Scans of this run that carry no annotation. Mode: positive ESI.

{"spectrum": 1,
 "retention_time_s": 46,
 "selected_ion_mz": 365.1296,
 "peaks": [[365.133,100],[347.193,7],[343.120,8],[337.193,8],[333.898,9],[309.186,16],[280.971,9],[271.044,8],[254.017,9],[243.153,9],[220.030,15],[190.038,7],[175.031,7],[152.949,8]]}

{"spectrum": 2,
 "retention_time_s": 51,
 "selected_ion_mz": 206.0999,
 "peaks": [[190.074,2],[189.073,21],[188.072,100],[170.060,5],[160.070,3],[159.093,12],[147.065,4],[146.061,42],[144.082,8],[143.075,4],[142.068,2],[132.083,6],[118.065,15],[117.055,3]]}

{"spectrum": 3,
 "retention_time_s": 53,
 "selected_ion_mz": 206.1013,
 "peaks": [[206.103,2],[189.075,12],[188.071,100],[170.060,5],[159.091,6],[147.065,4],[146.060,37],[145.083,2],[144.081,12],[143.073,4],[142.066,3],[132.080,4],[118.065,9],[117.059,3]]}

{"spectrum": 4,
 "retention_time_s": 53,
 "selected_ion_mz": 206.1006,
 "peaks": [[189.074,11],[188.071,100],[170.060,5],[159.092,6],[147.064,3],[146.061,43],[144.081,12],[143.073,6],[132.083,4],[130.063,2],[118.066,12]]}

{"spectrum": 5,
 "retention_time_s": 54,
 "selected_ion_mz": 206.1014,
 "peaks": [[189.075,13],[188.071,100],[170.061,3],[159.093,5],[146.061,26],[144.082,7],[143.073,3],[132.081,4],[130.066,2],[118.066,7]]}

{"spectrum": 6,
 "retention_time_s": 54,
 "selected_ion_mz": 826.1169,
 "peaks": [[644.025,8],[623.027,23],[622.030,100],[621.967,7],[593.539,4],[574.574,4],[540.000,8],[373.964,4],[331.951,5],[205.096,17],[203.058,4],[188.069,17],[146.062,7],[119.117,6]]}

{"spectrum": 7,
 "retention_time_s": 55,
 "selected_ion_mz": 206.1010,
 "peaks": [[206.100,2],[189.074,11],[188.071,100],[170.060,3],[159.091,6],[147.064,2],[146.061,28],[144.081,7],[143.074,3],[132.080,2],[130.065,2],[118.065,8]]}

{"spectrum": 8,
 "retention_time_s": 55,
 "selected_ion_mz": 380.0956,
 "peaks": [[380.095,100],[324.077,15],[299.058,10],[277.171,12],[254.037,9],[223.075,10],[218.042,43],[207.013,15],[191.981,13],[188.071,29],[163.073,12],[159.007,9],[140.062,11],[84.084,12]]}

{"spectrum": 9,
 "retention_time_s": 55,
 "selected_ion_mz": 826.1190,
 "peaks": [[644.006,10],[623.023,6],[622.029,100],[621.918,4],[569.001,5],[558.009,6],[540.019,6],[475.991,5],[465.012,5],[418.058,4],[205.098,29],[188.071,29],[188.046,5],[146.061,6]]}

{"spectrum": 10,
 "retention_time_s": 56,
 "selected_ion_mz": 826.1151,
 "peaks": [[623.032,22],[622.028,100],[558.023,7],[539.998,17],[518.654,5],[415.975,5],[411.904,5],[291.941,5],[289.124,5],[227.080,5],[205.100,30],[189.076,5],[188.071,20],[146.059,5]]}

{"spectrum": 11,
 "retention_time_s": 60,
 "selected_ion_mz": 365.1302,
 "peaks": [[363.167,92],[363.126,75],[355.193,89],[346.093,67],[337.996,67],[337.206,75],[320.962,92],[320.939,86],[314.021,94],[293.003,67],[270.073,100],[239.113,67],[206.102,89],[196.071,89]]}

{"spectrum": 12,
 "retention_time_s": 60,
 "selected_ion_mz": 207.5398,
 "peaks": [[189.076,100],[181.032,8],[171.063,9],[161.098,8],[160.095,14],[156.979,9],[147.065,59],[146.088,9],[145.084,21],[144.993,11],[144.080,8],[131.055,10],[119.071,38],[118.059,16]]}

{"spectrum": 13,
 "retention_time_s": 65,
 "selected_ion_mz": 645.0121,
 "peaks": [[645.012,99],[506.932,30],[464.958,38],[461.406,49],[452.399,37],[435.940,41],[418.066,35],[411.070,38],[407.059,34],[337.104,100],[335.074,34],[308.114,68],[197.128,32],[116.052,41]]}

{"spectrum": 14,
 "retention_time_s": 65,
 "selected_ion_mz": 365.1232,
 "peaks": [[349.136,91],[339.217,91],[338.222,67],[337.209,79],[323.870,73],[302.951,100],[289.952,97],[279.090,76],[258.062,73],[244.105,97],[207.018,73],[181.034,67],[179.020,73],[139.058,94]]}

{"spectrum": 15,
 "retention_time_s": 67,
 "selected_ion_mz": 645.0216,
 "peaks": [[645.020,100],[549.944,18],[547.002,25],[527.158,23],[478.973,17],[446.023,16],[381.361,18],[336.845,19],[325.992,18],[311.019,16],[251.946,16],[228.086,30],[149.061,21],[126.060,15]]}

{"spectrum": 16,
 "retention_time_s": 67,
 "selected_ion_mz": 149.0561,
 "peaks": [[140.032,35],[138.031,30],[131.054,21],[130.080,32],[123.034,41],[122.015,32],[105.034,100],[78.998,41]]}

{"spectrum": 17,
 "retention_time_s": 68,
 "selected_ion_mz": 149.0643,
 "peaks": [[128.020,22],[122.018,18],[105.035,100],[105.018,29],[102.976,16],[91.056,15],[89.041,21],[84.961,24]]}

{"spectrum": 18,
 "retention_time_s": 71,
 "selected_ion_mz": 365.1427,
 "peaks": [[363.113,42],[337.213,42],[322.000,46],[319.793,58],[305.182,100],[296.034,62],[285.997,62],[208.077,44],[201.126,46],[197.041,46],[194.072,44],[163.150,52],[140.085,52],[127.045,50]]}

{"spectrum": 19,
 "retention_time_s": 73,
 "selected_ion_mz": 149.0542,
 "peaks": [[137.044,17],[122.019,14],[106.028,11],[105.035,100],[86.958,16],[84.959,9],[78.996,15]]}

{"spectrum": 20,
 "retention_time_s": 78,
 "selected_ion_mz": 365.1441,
 "peaks": [[325.872,77],[318.908,71],[305.673,77],[300.939,71],[260.088,84],[258.969,77],[243.832,84],[239.006,100],[205.029,77],[167.109,64],[157.060,87],[147.180,77],[131.093,68],[115.007,84]]}

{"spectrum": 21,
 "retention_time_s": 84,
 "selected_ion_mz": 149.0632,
 "peaks": [[132.000,63],[130.087,100],[126.005,50],[122.018,37],[105.048,46],[105.030,72],[102.972,61],[85.083,50],[80.994,52]]}

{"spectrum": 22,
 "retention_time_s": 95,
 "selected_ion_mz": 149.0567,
 "peaks": [[149.061,100],[146.970,5],[131.999,4],[128.021,5],[110.059,5],[106.041,5],[105.032,23],[104.009,4],[89.058,12],[84.962,6],[77.042,4]]}

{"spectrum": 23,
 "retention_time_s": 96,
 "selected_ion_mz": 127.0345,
 "peaks": [[127.038,100],[109.032,6],[103.973,7],[102.974,15],[98.988,9],[98.959,5],[85.962,6],[84.959,18],[82.037,5],[81.035,4]]}

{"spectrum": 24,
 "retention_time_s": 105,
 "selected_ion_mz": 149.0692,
 "peaks": [[138.978,64],[132.004,31],[131.960,29],[130.088,29],[130.007,53],[126.113,57],[122.020,100],[105.033,36]]}

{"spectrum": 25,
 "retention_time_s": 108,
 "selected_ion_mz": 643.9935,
 "peaks": [[641.010,57],[622.056,57],[578.692,100],[502.023,75],[495.545,57],[459.965,61],[420.083,75],[389.065,98],[339.907,63],[270.839,55],[256.078,61],[196.063,57],[177.051,67],[132.078,61]]}

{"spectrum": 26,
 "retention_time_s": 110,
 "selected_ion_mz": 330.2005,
 "peaks": [[330.197,15],[286.113,7],[265.014,8],[233.032,7],[211.145,10],[203.060,7],[187.152,10],[156.073,16],[154.054,8],[150.064,8],[149.059,100],[133.978,9],[105.033,13],[86.087,8]]}

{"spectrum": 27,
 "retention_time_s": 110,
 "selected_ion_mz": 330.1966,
 "peaks": [[298.026,6],[274.168,6],[253.304,6],[211.145,15],[209.978,6],[201.005,6],[193.161,6],[167.053,7],[156.078,16],[149.136,7],[149.062,100],[116.069,10],[105.036,18],[98.063,7]]}

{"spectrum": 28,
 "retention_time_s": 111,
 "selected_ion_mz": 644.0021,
 "peaks": [[536.717,67],[506.904,69],[443.031,67],[434.109,77],[354.968,100],[340.917,62],[337.115,62],[320.032,82],[308.863,67],[295.115,77],[273.993,87],[197.007,79],[151.079,77],[85.005,69]]}

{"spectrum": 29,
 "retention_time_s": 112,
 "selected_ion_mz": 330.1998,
 "peaks": [[330.201,24],[312.185,14],[277.094,8],[274.156,22],[255.143,7],[225.127,19],[211.146,27],[196.060,9],[183.151,47],[157.081,10],[156.081,26],[149.060,100],[98.059,8],[86.097,33]]}

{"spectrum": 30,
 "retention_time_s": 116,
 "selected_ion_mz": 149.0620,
 "peaks": [[149.059,100],[146.030,6],[139.986,5],[132.003,5],[130.088,9],[122.025,9],[106.035,14],[105.033,37],[84.959,4],[77.041,6]]}

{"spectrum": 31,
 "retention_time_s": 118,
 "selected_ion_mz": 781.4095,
 "peaks": [[781.410,100],[628.051,10],[595.305,11],[553.297,30],[367.200,28],[355.196,55],[280.147,10],[278.151,20],[201.125,13],[199.103,9],[187.111,45],[171.113,12],[169.098,14],[75.048,10]]}

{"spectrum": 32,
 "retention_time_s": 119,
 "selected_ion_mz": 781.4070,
 "peaks": [[781.406,100],[595.307,6],[553.297,11],[367.197,10],[355.196,17],[326.174,7],[229.119,6],[209.099,5],[199.106,7],[187.108,21],[181.102,5],[171.117,5],[169.098,4],[155.082,6]]}

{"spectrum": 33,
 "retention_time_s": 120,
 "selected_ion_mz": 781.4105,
 "peaks": [[781.409,100],[689.687,8],[595.306,9],[554.306,9],[367.203,10],[355.197,24],[278.151,5],[266.147,5],[229.120,14],[199.106,10],[187.108,27],[181.098,7],[171.112,9],[99.987,5]]}

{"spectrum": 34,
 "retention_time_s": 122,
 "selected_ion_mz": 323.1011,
 "peaks": [[323.099,100],[321.279,8],[321.193,8],[307.143,13],[305.151,8],[283.046,10],[221.062,9],[217.046,8],[202.075,8],[189.052,33],[161.060,7],[149.095,8],[145.032,15],[86.016,8]]}

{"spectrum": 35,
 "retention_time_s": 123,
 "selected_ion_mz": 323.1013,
 "peaks": [[323.099,100],[321.129,10],[300.913,6],[293.151,5],[291.105,4],[280.073,6],[261.181,5],[222.895,4],[211.109,5],[207.063,6],[182.062,5],[147.055,5],[136.074,4],[86.100,6]]}

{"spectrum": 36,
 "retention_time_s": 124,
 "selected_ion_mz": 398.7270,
 "peaks": [[398.727,100],[391.239,13],[338.103,10],[301.175,10],[255.096,10],[252.160,18],[251.154,45],[223.154,26],[216.165,16],[215.025,14],[170.083,14],[156.077,42],[141.020,11],[110.073,39]]}

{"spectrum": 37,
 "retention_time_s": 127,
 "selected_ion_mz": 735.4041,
 "peaks": [[735.404,94],[666.391,14],[649.193,11],[428.009,12],[372.189,13],[371.393,12],[371.191,100],[365.213,25],[347.344,15],[310.791,10],[198.108,10],[197.135,9],[196.062,9],[169.096,24]]}

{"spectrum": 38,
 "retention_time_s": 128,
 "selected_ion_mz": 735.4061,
 "peaks": [[735.405,100],[664.359,14],[496.932,9],[372.199,31],[372.170,9],[371.193,74],[365.205,13],[337.232,10],[294.183,14],[274.137,14],[266.930,10],[266.150,16],[169.096,19],[141.099,12]]}

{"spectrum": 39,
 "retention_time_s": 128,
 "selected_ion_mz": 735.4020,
 "peaks": [[735.406,100],[517.411,7],[372.196,32],[371.193,87],[365.217,21],[337.226,16],[296.157,8],[274.137,16],[267.153,8],[266.149,36],[171.132,7],[169.097,27],[167.117,12],[141.104,13]]}

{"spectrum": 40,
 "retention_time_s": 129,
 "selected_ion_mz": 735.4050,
 "peaks": [[735.402,92],[664.366,19],[462.273,11],[372.200,29],[371.193,100],[365.219,22],[337.223,10],[294.178,10],[274.137,14],[266.142,9],[199.108,15],[195.113,9],[170.100,9],[169.098,22]]}

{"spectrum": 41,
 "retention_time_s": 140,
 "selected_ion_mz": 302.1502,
 "peaks": [[302.147,84],[285.123,100],[284.789,11],[256.198,11],[219.023,10],[171.072,10],[170.060,29],[160.098,23],[159.093,70],[159.070,10],[132.082,86],[130.063,15],[116.070,27],[114.056,18]]}

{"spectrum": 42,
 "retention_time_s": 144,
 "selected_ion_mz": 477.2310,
 "peaks": [[477.229,100],[475.236,6],[433.043,4],[419.663,4],[402.883,4],[393.146,4],[387.813,5],[356.949,4],[314.179,4],[303.112,3],[193.103,4],[167.074,3],[167.039,4],[126.057,3]]}

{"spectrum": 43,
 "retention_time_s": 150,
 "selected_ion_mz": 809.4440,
 "peaks": [[809.441,100],[595.321,8],[581.327,12],[572.083,8],[383.225,25],[367.196,22],[326.170,10],[286.182,10],[229.119,14],[215.139,56],[199.109,13],[182.104,7],[171.115,14],[169.096,9]]}

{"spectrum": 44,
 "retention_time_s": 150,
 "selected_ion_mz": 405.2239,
 "peaks": [[367.200,34],[288.125,9],[287.979,11],[252.139,9],[229.119,49],[227.121,15],[216.141,15],[215.139,100],[199.107,17],[190.093,9],[187.142,13],[182.101,15],[169.099,11],[112.110,9]]}

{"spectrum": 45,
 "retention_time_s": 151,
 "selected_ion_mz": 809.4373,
 "peaks": [[809.438,100],[595.315,13],[582.332,14],[581.327,27],[383.222,20],[368.202,14],[367.192,29],[286.173,12],[230.123,12],[229.114,22],[216.141,15],[215.140,69],[199.108,30],[181.097,34]]}

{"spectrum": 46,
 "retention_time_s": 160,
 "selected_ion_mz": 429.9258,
 "peaks": [[392.230,27],[391.901,31],[370.731,26],[314.182,27],[306.189,30],[294.181,30],[274.160,30],[195.114,34],[184.152,21],[183.152,52],[156.077,100],[126.055,24],[110.071,61],[86.097,46]]}

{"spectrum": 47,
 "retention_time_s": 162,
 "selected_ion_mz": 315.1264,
 "peaks": [[313.158,4],[297.124,4],[269.033,3],[250.949,4],[243.019,3],[234.884,3],[221.930,4],[213.060,3],[201.050,4],[166.088,5],[162.061,3],[150.064,14],[149.061,100],[120.081,16]]}

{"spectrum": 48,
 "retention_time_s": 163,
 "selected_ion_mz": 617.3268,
 "peaks": [[558.017,32],[540.004,100],[477.998,26],[475.996,30],[413.973,23],[393.970,35],[331.954,28],[287.952,29],[274.932,25],[248.917,24],[246.922,27],[245.938,67],[243.939,29],[204.977,27]]}

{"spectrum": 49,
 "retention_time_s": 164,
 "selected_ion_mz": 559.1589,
 "peaks": [[559.154,46],[541.271,11],[425.205,13],[373.974,14],[352.099,17],[337.107,11],[334.091,36],[299.862,10],[265.167,13],[208.060,26],[190.051,23],[163.067,10],[162.055,100],[140.996,10]]}

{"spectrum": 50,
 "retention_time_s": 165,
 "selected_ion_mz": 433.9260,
 "peaks": [[396.236,8],[357.652,6],[292.204,45],[275.176,15],[274.185,7],[218.120,7],[217.167,5],[204.103,62],[203.118,6],[147.044,100],[147.021,6],[138.937,7],[119.052,6],[86.098,9]]}

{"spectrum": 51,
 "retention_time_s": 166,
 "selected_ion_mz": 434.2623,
 "peaks": [[424.240,4],[421.222,6],[396.225,3],[292.202,63],[275.174,19],[274.188,7],[218.117,7],[204.103,61],[203.123,5],[183.154,4],[147.044,100],[140.017,4],[126.053,7],[119.050,14]]}

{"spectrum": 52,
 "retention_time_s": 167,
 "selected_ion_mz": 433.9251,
 "peaks": [[396.232,7],[367.159,4],[292.204,33],[275.176,17],[221.129,6],[204.104,58],[204.075,5],[156.072,5],[148.046,4],[147.044,100],[126.059,5],[119.050,12],[110.069,5],[86.098,4]]}

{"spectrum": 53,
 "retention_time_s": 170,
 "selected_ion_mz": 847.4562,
 "peaks": [[847.462,100],[761.230,11],[739.410,14],[714.608,12],[660.565,10],[545.837,9],[517.277,11],[474.561,10],[425.181,10],[398.069,9],[291.991,10],[272.023,9],[245.157,17],[167.025,10]]}

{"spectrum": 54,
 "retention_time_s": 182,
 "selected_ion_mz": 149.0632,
 "peaks": [[149.061,100],[121.967,8],[118.042,9],[105.072,7],[105.032,40],[96.056,5]]}

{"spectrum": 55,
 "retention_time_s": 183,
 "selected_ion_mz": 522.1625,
 "peaks": [[522.168,9],[465.745,3],[349.052,3],[345.119,8],[345.071,5],[265.155,6],[178.056,4],[177.054,100],[171.112,5],[149.059,6],[145.028,22],[133.087,5],[117.035,5],[86.098,4]]}

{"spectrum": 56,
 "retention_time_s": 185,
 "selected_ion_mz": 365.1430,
 "peaks": [[345.090,77],[324.061,73],[323.045,100],[321.116,75],[316.290,80],[310.255,80],[309.837,70],[296.112,75],[284.058,90],[271.107,75],[268.102,80],[241.102,70],[191.145,77],[171.112,68]]}

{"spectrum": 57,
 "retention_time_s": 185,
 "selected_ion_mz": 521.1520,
 "peaks": [[521.156,8],[512.791,4],[441.198,7],[346.107,4],[345.112,6],[337.101,4],[265.156,6],[256.056,3],[178.058,18],[177.056,100],[155.076,4],[146.030,4],[145.027,12],[117.033,7]]}

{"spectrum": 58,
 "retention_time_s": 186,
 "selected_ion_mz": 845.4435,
 "peaks": [[845.435,100],[712.695,7],[680.559,8],[664.943,8],[626.755,8],[557.827,7],[544.553,8],[529.201,8],[487.501,9],[483.216,7],[467.210,22],[421.037,8],[210.090,9],[163.071,8]]}

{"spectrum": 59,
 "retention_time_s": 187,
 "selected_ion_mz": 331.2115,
 "peaks": [[331.209,100],[329.194,10],[294.242,4],[279.076,3],[251.070,4],[248.100,3],[181.085,3],[153.895,4],[149.060,59],[145.048,5],[130.038,4],[129.067,4],[109.023,3],[105.035,8]]}

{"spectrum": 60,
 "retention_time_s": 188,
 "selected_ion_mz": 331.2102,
 "peaks": [[331.209,100],[329.196,9],[281.084,3],[268.866,3],[264.099,3],[259.162,3],[253.011,3],[201.867,3],[187.034,3],[150.064,5],[149.060,58],[113.019,3],[105.033,5],[100.976,3]]}

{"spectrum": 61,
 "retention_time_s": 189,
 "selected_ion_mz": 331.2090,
 "peaks": [[331.210,100],[329.194,17],[329.152,4],[328.052,4],[296.923,3],[290.061,3],[265.048,3],[215.017,3],[150.065,5],[149.138,3],[149.103,3],[149.060,64],[140.960,4],[80.949,3]]}

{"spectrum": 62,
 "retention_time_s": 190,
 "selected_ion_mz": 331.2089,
 "peaks": [[331.208,100],[329.190,9],[283.084,3],[255.109,3],[247.086,3],[227.117,3],[173.072,3],[151.066,3],[150.063,9],[149.060,39],[135.120,3],[121.924,3],[98.983,4],[88.041,3]]}

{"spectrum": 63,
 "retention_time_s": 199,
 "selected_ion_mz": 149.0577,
 "peaks": [[149.062,100],[137.057,8],[137.025,8],[133.035,7],[132.083,6],[130.086,6],[105.033,45],[81.032,6]]}

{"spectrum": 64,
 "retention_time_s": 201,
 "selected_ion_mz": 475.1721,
 "peaks": [[475.169,35],[389.059,5],[385.087,4],[376.286,5],[359.949,6],[329.158,4],[300.143,28],[299.140,100],[271.142,5],[263.053,4],[240.128,4],[225.103,4],[212.134,6],[211.124,5]]}

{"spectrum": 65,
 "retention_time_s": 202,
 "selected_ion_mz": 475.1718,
 "peaks": [[475.169,31],[468.210,3],[395.050,3],[300.148,14],[299.141,100],[299.073,3],[271.143,5],[268.935,3],[225.101,7],[224.102,4],[212.134,3],[197.107,6],[197.013,3],[196.101,4]]}

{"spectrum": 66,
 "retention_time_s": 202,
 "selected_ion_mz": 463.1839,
 "peaks": [[463.189,100],[437.185,6],[406.225,5],[394.422,7],[337.112,7],[305.916,6],[303.187,6],[295.255,6],[235.142,6],[219.151,5],[212.146,6],[209.999,8],[202.125,5],[184.071,7]]}

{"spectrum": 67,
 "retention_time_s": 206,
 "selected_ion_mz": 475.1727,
 "peaks": [[475.170,41],[429.295,4],[335.128,3],[300.144,11],[299.140,100],[299.060,3],[287.208,3],[271.140,3],[257.127,4],[225.101,6],[212.131,3],[197.101,3],[158.051,3],[87.042,3]]}

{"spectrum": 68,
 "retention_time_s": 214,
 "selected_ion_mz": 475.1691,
 "peaks": [[475.172,42],[473.299,12],[473.264,15],[469.280,9],[459.909,13],[453.175,10],[300.144,26],[299.142,100],[296.087,11],[284.117,9],[271.145,11],[254.122,25],[212.134,12],[195.103,10]]}

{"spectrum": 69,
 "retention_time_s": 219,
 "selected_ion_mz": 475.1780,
 "peaks": [[475.172,26],[466.258,12],[392.464,9],[348.118,10],[347.105,21],[336.855,9],[300.140,17],[299.142,100],[299.096,11],[253.143,12],[241.046,9],[225.106,10],[183.108,9],[177.061,11]]}

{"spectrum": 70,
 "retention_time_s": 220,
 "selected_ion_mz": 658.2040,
 "peaks": [[641.340,15],[609.004,12],[555.098,16],[535.619,13],[520.237,11],[502.163,13],[489.239,12],[482.157,15],[476.182,13],[475.173,35],[300.151,19],[299.141,100],[225.110,16],[140.077,12]]}

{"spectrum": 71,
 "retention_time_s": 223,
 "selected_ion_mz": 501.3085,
 "peaks": [[499.227,10],[391.683,11],[387.246,11],[386.242,72],[274.160,22],[273.162,100],[273.131,10],[245.165,58],[229.150,18],[217.172,42],[213.126,14],[185.005,10],[159.031,11],[116.071,51]]}

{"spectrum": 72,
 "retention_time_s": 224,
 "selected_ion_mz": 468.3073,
 "peaks": [[466.264,100],[422.314,92],[393.654,52],[300.297,77],[293.814,59],[267.059,54],[244.036,59],[201.112,61],[201.015,52],[198.140,56],[193.132,51],[145.101,54],[128.101,59],[83.086,48]]}

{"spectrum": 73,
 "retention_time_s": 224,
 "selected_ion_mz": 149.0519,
 "peaks": [[130.046,24],[129.071,25],[122.015,22],[121.064,21],[105.034,100],[104.012,29],[95.052,18]]}

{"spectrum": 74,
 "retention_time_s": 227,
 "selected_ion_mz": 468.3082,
 "peaks": [[465.285,41],[423.304,62],[422.307,100],[420.287,50],[405.159,41],[392.656,38],[392.148,44],[344.177,47],[291.082,38],[233.077,42],[215.183,47],[167.848,45],[110.069,38],[97.066,48]]}

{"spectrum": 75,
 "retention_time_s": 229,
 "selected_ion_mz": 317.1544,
 "peaks": [[300.149,8],[299.142,65],[298.122,11],[287.140,20],[269.127,13],[255.116,25],[239.069,8],[227.122,27],[212.101,8],[210.096,11],[197.110,9],[150.064,25],[149.060,100],[105.035,13]]}

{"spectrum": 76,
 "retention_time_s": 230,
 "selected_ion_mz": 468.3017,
 "peaks": [[466.282,96],[453.230,46],[422.300,90],[416.071,43],[398.295,40],[389.108,38],[326.113,41],[297.096,37],[289.158,35],[253.144,41],[201.170,59],[187.102,44],[110.071,100],[76.024,40]]}

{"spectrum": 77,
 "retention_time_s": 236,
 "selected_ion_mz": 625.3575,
 "peaks": [[623.033,25],[622.029,100],[540.005,10],[477.989,5],[475.993,6],[393.972,4],[351.961,4],[331.955,5],[289.943,4],[285.951,4],[269.939,4],[246.923,4],[245.939,4],[243.941,4]]}

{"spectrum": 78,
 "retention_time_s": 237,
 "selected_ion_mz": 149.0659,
 "peaks": [[132.098,44],[105.032,100],[89.937,36]]}

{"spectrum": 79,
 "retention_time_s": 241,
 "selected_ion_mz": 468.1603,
 "peaks": [[468.162,100],[466.283,14],[466.192,36],[422.303,22],[407.070,15],[406.174,16],[287.135,29],[286.132,92],[271.109,15],[269.106,32],[228.125,13],[227.117,44],[212.091,20],[210.093,18]]}

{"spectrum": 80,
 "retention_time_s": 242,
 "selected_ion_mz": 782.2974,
 "peaks": [[765.280,20],[729.782,11],[585.385,14],[584.266,18],[583.248,19],[582.248,100],[459.184,11],[456.392,13],[377.927,11],[343.047,11],[312.908,11],[299.137,13],[193.044,12],[128.974,13]]}

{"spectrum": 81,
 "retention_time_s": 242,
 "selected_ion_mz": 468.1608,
 "peaks": [[468.163,36],[466.191,100],[422.248,28],[305.120,32],[302.136,34],[297.120,31],[286.125,39],[269.124,42],[227.109,32],[225.108,26],[187.115,25],[180.094,27],[176.899,26],[156.083,39]]}

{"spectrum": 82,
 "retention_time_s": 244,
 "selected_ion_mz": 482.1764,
 "peaks": [[466.244,16],[464.285,11],[392.248,13],[391.219,12],[339.114,22],[337.102,20],[300.149,21],[299.139,100],[271.149,12],[256.125,14],[254.117,11],[225.102,13],[223.096,12],[80.052,12]]}

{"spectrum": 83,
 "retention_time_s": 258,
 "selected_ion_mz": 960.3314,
 "peaks": [[943.194,13],[942.326,30],[761.306,23],[760.289,18],[584.280,28],[583.253,13],[477.180,11],[476.185,19],[475.172,27],[468.154,12],[299.139,100],[286.142,20],[241.142,11],[213.122,16]]}

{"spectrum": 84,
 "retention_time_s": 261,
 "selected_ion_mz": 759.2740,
 "peaks": [[759.285,100],[584.243,15],[583.254,40],[475.201,13],[299.140,36],[298.123,14],[297.124,49],[212.136,13],[177.113,35],[175.098,15],[155.101,13],[133.085,61],[124.082,13],[89.060,40]]}

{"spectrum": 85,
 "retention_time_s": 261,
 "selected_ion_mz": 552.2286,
 "peaks": [[530.218,18],[529.213,100],[511.196,28],[431.247,25],[414.242,22],[413.237,50],[221.121,23],[177.112,27],[146.096,23],[133.087,54],[124.081,49],[102.068,25],[89.060,97],[80.054,19]]}

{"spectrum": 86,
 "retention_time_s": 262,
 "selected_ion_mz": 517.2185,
 "peaks": [[517.216,32],[485.187,14],[484.586,11],[384.095,10],[369.718,16],[328.144,11],[269.115,12],[262.324,12],[235.798,14],[199.101,10],[151.170,11],[142.938,100],[133.085,12],[124.080,10]]}

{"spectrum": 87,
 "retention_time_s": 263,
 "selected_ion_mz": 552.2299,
 "peaks": [[552.232,12],[531.206,22],[530.208,16],[529.215,100],[512.207,16],[511.210,33],[493.194,14],[431.246,47],[413.235,57],[395.232,32],[177.114,15],[133.087,14],[124.082,15],[80.055,15]]}

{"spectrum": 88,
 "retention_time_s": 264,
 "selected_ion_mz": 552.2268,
 "peaks": [[552.234,7],[531.211,15],[530.214,20],[529.210,100],[511.204,27],[494.198,7],[493.191,22],[431.252,8],[414.245,9],[413.234,23],[395.230,13],[177.111,7],[89.059,11],[80.057,10]]}

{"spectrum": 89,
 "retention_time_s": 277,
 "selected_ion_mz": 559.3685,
 "peaks": [[541.354,95],[477.046,52],[437.673,53],[416.890,55],[386.361,67],[384.339,100],[383.332,62],[365.325,52],[178.037,50],[177.054,82],[162.936,63],[161.076,63],[142.940,72],[99.988,63]]}

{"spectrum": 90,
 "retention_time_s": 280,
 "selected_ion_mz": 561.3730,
 "peaks": [[558.321,44],[493.044,38],[483.372,45],[444.297,44],[385.344,73],[384.337,37],[367.330,100],[322.176,36],[309.225,44],[251.809,41],[171.119,68],[165.095,43],[161.134,41],[112.122,36]]}

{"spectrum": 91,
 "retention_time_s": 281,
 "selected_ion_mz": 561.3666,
 "peaks": [[561.363,100],[501.218,12],[385.343,12],[369.156,8],[368.333,21],[320.129,8],[255.212,17],[254.017,10],[203.183,8],[161.131,9],[158.029,8],[155.104,8],[147.117,19],[139.075,8]]}

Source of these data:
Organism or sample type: Homo sapiens
Mass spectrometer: impact
Sample: material: feces; clinical group: healthy; extract: ethanol-water (9:1); method: C18 reverse phase, ESI positive, Maxis Impact HD; time: day 6
Study: Malawi Legume Study
Accession: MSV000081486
